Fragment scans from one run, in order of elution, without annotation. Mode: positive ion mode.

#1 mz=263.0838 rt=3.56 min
strong (>30%): 263.0838
medium (5-30%): 249.0685 231.0577
weak (<5%): 127.0158 104.9926

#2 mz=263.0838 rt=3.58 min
strong (>30%): 263.0841
medium (5-30%): 245.1668
weak (<5%): 246.2571 244.2882 235.2537 231.0892 227.2463 221.1769 217.2426 207.2614 205.1862 203.1760 193.2302 191.1702 189.1920 187.2089 175.1644 137.1379 127.0681 119.0932

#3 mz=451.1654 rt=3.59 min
strong (>30%): 433.1386 395.0865 387.1880
medium (5-30%): 451.1709
weak (<5%): 331.0994

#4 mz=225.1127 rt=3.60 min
strong (>30%): 153.0643 81.0946 54.9604
medium (5-30%): 207.0971 125.0836 111.1221 109.0487 107.1160 99.1015 97.0710
weak (<5%): 189.2106 179.1139 165.0630 135.0692 123.0621 79.1108

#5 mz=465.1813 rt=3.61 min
strong (>30%): 433.1548 409.1058 387.1972
weak (<5%): 433.7957 377.2266 331.1379

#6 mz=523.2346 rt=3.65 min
strong (>30%): 523.2277 465.1582
medium (5-30%): 505.2622 463.1561
weak (<5%): 517.6685 514.7296 506.1703 504.5445 491.2784 481.3624 478.9343 466.4355 448.9699 447.3072 443.2955 435.3065 423.1859 409.1990 393.1883 335.1460 293.2533 279.1991

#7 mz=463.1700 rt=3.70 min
strong (>30%): 463.1699 407.1034
medium (5-30%): 351.0405 275.0090

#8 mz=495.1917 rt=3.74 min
strong (>30%): 439.1330
medium (5-30%): 369.2110
weak (<5%): 439.8183

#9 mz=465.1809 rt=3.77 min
strong (>30%): 433.0810 409.1237 387.1498
weak (<5%): 433.6932 408.2945 377.0959 331.1166

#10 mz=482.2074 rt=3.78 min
strong (>30%): 465.2331
medium (5-30%): 464.5221 440.1040
weak (<5%): 463.2640 426.2141 425.2527 423.2019 422.0314

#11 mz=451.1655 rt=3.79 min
strong (>30%): 433.1533 395.1186 387.2203
weak (<5%): 395.7470 377.2151 331.1465

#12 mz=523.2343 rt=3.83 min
strong (>30%): 465.1780
medium (5-30%): 514.9127 506.3323 491.3657 463.3017
weak (<5%): 505.2244 479.2864 470.1640 449.4160 433.1825 411.1797 409.2123 402.2410 378.3098

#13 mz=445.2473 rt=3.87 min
strong (>30%): 429.1576 428.2613 427.3847
medium (5-30%): 389.2072 363.1174 341.0753 335.1503 310.3101
weak (<5%): 435.7793 424.9813 417.2329 413.2609 401.2163 385.2631 381.2037 342.9475 331.1741 325.2825 256.1023 255.3052 211.1062 167.1911

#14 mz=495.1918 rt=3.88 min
strong (>30%): 495.1847 439.1548
medium (5-30%): 369.2279

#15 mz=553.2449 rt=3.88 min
strong (>30%): 495.1912 439.1310
medium (5-30%): 369.1849 338.3308 293.7820 188.9882 161.1284

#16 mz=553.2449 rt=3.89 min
strong (>30%): 495.1889
weak (<5%): 544.1127 535.3927 493.3771 465.2152

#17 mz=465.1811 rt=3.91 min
strong (>30%): 433.1294 409.0997 387.1601
weak (<5%): 433.8441 408.2286 377.0755 331.1065

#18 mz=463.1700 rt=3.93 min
strong (>30%): 463.1710 407.1032
medium (5-30%): 351.0403 275.0089

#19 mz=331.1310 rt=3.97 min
strong (>30%): 331.1280 275.0444 175.0131
medium (5-30%): 313.1536 231.0324 227.0060 83.0350
weak (<5%): 303.2213 301.0818 295.2296 285.2148 181.0484 101.0540

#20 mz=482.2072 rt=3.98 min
strong (>30%): 465.1912
medium (5-30%): 464.2540 440.1644
weak (<5%): 450.3075 426.1286 425.1739

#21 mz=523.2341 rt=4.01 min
strong (>30%): 465.2790
medium (5-30%): 506.2185 505.3552 463.2203
weak (<5%): 511.8475 491.1714 479.1973 466.4395 423.0842 400.8145

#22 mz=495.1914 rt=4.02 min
strong (>30%): 439.0930
medium (5-30%): 369.1577
weak (<5%): 439.8819

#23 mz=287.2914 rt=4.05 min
strong (>30%): 147.1112
medium (5-30%): 128.0679 104.1292
weak (<5%): 269.2375

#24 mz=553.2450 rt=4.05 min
strong (>30%): 495.1918 439.1306
medium (5-30%): 381.3269 379.1422 369.1840 331.1212 236.7629 218.7522 105.9706 100.9597

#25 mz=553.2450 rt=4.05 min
strong (>30%): 495.1720
medium (5-30%): 553.2422 535.2990
weak (<5%): 493.2259 466.1317 465.2127

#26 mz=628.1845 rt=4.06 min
strong (>30%): 611.1588 555.0961
medium (5-30%): 423.0018
weak (<5%): 499.0330

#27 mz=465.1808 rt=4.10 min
strong (>30%): 433.1093 409.1057 387.1749
weak (<5%): 408.1889 377.0555 331.1198

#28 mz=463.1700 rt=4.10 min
strong (>30%): 407.1032
medium (5-30%): 463.1662 351.0403 275.0088

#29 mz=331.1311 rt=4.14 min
strong (>30%): 275.0408 231.0415 174.9921
medium (5-30%): 313.1336 226.9908 180.9727 83.0367
weak (<5%): 314.0973 303.2490 101.1047

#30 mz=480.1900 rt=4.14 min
strong (>30%): 480.1923 463.1658 424.1295 407.1031 369.1832
medium (5-30%): 423.1353 351.0396 313.1200 180.0418 179.0473
weak (<5%): 450.1888 449.1900 427.0994 275.0062 194.0575 181.0264 164.0461 133.0853 121.0647

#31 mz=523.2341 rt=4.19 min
strong (>30%): 465.2195
medium (5-30%): 505.3887
weak (<5%): 517.3899 467.3502 466.0085 463.1514 411.3896 349.3633

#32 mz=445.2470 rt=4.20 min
strong (>30%): 429.3150 428.5002 427.3296
medium (5-30%): 436.8788 431.5302 410.3030 409.3752 389.1387 387.2675 385.1750 381.8954 371.2677 357.1562 341.1852 329.3152 322.3059 315.2109 305.3351 269.2003 212.1693
weak (<5%): 313.1009 139.0407

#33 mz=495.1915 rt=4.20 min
strong (>30%): 439.1499
medium (5-30%): 369.2025

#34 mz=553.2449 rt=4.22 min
strong (>30%): 495.1914 439.1291
medium (5-30%): 529.4075 525.9818 453.4148 369.1810 300.2514 275.8015 240.9503 209.7942 131.0022
weak (<5%): 146.0112

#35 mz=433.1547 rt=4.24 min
strong (>30%): 377.0579
medium (5-30%): 321.0111
weak (<5%): 388.1725 387.1721 377.6722 347.0664 147.0187

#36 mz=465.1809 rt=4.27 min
strong (>30%): 433.1222 409.0849 387.1760
weak (<5%): 433.8317 377.1705 331.1236

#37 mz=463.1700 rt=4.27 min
strong (>30%): 407.1030
medium (5-30%): 463.1660 351.0402 275.0087

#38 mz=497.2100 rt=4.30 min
strong (>30%): 401.2100 301.1572 245.0945 197.0579
medium (5-30%): 447.1711 441.1346 440.1327 419.2203 391.1084 371.1896 370.1870 314.1241 241.0633 189.0316 181.0266 167.0472 149.0366 97.0050
weak (<5%): 439.1292 409.1191 369.1838 313.1207

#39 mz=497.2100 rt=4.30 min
strong (>30%): 465.1632 419.2163 401.2301
medium (5-30%): 479.2121 447.1866 441.1730 440.1851 197.0733
weak (<5%): 465.8895 439.1360 371.2689 301.1500

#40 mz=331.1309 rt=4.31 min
strong (>30%): 275.0492 231.0657 175.0433
medium (5-30%): 227.0426 181.0111 83.0770
weak (<5%): 313.2123 301.1308 101.0415

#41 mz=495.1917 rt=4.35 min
strong (>30%): 439.0700
medium (5-30%): 369.1749
weak (<5%): 439.8714 313.1266

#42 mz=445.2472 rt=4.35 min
strong (>30%): 429.2610 410.2981 402.3432 389.3269 387.2303 127.0860
medium (5-30%): 443.2537 400.4310 385.1902 384.4210 382.2477 377.4000 345.1054 339.3333 335.1279 333.1616 290.1940 263.1826 184.1727 181.0084 137.0604 103.1027

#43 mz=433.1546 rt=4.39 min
strong (>30%): 377.1120
medium (5-30%): 347.1173 321.0657
weak (<5%): 147.0345

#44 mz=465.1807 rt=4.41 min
strong (>30%): 433.1758 387.1914
medium (5-30%): 409.1494
weak (<5%): 408.2209 377.1175 331.1533

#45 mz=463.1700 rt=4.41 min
strong (>30%): 407.1028
medium (5-30%): 463.1657 351.0399 275.0085

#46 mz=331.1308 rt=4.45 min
strong (>30%): 331.1288 275.0511 231.0525 174.9790
medium (5-30%): 227.0419 180.9996 83.0649
weak (<5%): 313.2000 303.3586 301.1469 101.0605

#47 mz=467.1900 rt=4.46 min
strong (>30%): 435.1455 434.1861 389.1931 388.2137
medium (5-30%): 433.3225 411.1122 410.1290 409.1309 387.2766
weak (<5%): 378.0887 333.2315 332.1446

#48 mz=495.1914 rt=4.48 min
strong (>30%): 439.1173
medium (5-30%): 369.1796
weak (<5%): 439.8559 313.1047

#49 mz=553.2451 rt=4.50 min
strong (>30%): 495.1920 439.1266
medium (5-30%): 472.3338 410.9001 377.2502 369.1866 351.2337 139.0245 119.1078

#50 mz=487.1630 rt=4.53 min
strong (>30%): 431.2199 426.1486 425.1396
medium (5-30%): 478.9661 470.2725 469.2191 439.9865

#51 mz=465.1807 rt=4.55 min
strong (>30%): 433.1613 387.2353
medium (5-30%): 409.1124
weak (<5%): 377.1173 331.1952

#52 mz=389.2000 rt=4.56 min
strong (>30%): 333.1369
medium (5-30%): 389.2003 332.1351 277.0727
weak (<5%): 335.9768 331.1292 276.0737 233.0832 232.0839 177.0200 175.0157

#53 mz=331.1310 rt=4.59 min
strong (>30%): 275.0602 231.0450 175.0160
medium (5-30%): 227.0512 181.0327 83.0806
weak (<5%): 313.1411 301.1663 101.1123

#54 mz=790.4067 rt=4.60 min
strong (>30%): 773.5276
medium (5-30%): 772.4660 758.3745 755.4840 748.5155 742.5217 730.4304 713.3940 685.1941 651.5114 603.3774 599.4030 575.4562 373.2758 325.2866
weak (<5%): 765.4242 760.6915 752.3652 710.4949 657.5989 503.5315 281.2780

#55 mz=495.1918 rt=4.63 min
strong (>30%): 495.1900 439.1052
medium (5-30%): 440.0935 369.1662
weak (<5%): 195.0010

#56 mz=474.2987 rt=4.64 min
strong (>30%): 457.1837 387.1948
medium (5-30%): 468.2867 456.3700 455.3579 441.3519 439.3016 438.4102 429.4880 397.4135 380.8476 371.0665
weak (<5%): 465.4565 442.2878 426.2815 425.4417 416.2505 401.9663 396.6638 336.1597 267.1700 229.1617

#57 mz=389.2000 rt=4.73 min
strong (>30%): 333.1369
medium (5-30%): 389.1998 332.1349
weak (<5%): 331.1314 277.0738 175.0160

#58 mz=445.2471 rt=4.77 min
strong (>30%): 429.2600 427.3915 389.2335
medium (5-30%): 429.9989 417.2629 413.3676 409.2863 403.2871 401.2237 387.0296 385.2453 372.7593 371.1903 354.9600 341.8867 333.2906 329.2814 318.9288 313.3759 311.1729 222.9933 201.0029

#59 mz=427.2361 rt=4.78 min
strong (>30%): 410.3198 409.2913 367.2931 315.2432 185.1140
medium (5-30%): 395.2779 391.3539 385.1671 371.2359 369.3098 365.2487 362.1109 353.2279 349.3673 327.1855 297.1386 295.1587 287.1901 281.1854 269.1718 267.1245 225.1874

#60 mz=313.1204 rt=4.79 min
strong (>30%): 257.0562 83.0544
medium (5-30%): 295.1594 226.9990 175.0194
weak (<5%): 283.1204 271.1879 267.1667 253.1425 231.1444

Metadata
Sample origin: Homo sapiens
Acquired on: LTQ Velos ETD
Method: LC-MS/MS lipidomics, positive mode
Clinical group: reference population, no known metabolic disease
Material: cerebrospinal fluid
Title: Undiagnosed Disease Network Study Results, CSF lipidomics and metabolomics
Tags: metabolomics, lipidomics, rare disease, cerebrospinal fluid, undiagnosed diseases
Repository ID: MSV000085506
